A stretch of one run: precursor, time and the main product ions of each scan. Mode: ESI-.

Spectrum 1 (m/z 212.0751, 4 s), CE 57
strong (>30%): 55.8142 88.6996 51.7162 104.0969 64.2158 63.2575 60.0405

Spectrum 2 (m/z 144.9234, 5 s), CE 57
strong (>30%): 58.5033 57.7748 138.8909 63.8531 68.7658

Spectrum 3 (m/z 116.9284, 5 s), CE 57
strong (>30%): 75.6323 105.3469 84.9675 61.7657 62.9970 78.4286

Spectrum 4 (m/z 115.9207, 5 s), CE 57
strong (>30%): 56.8558 81.8427

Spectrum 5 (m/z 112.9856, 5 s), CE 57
strong (>30%): 66.2619

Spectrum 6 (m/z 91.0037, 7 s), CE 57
strong (>30%): 66.6676 71.5451 69.1636

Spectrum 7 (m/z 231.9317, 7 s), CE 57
strong (>30%): 71.6222 80.2733

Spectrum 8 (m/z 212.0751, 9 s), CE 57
strong (>30%): 129.0717 89.4138

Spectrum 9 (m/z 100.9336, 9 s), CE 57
strong (>30%): 53.9177 58.8185

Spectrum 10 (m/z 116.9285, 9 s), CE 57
strong (>30%): 57.7397 68.3855 93.4297 107.0195

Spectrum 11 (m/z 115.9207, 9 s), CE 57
strong (>30%): 80.2090 86.6121 65.6147 54.6665 87.9068 96.8372

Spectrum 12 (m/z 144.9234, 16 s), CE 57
strong (>30%): 62.2580 51.2242 55.9401 56.6952

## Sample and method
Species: Homo sapiens
Instrument: Thermo Q Exactive HF hybrid Orbitrap
Time: 4 days
Material: A549 cells
Treatment: mock infection (DMEM only)
Strain: A549
This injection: genotype: Human
Dataset: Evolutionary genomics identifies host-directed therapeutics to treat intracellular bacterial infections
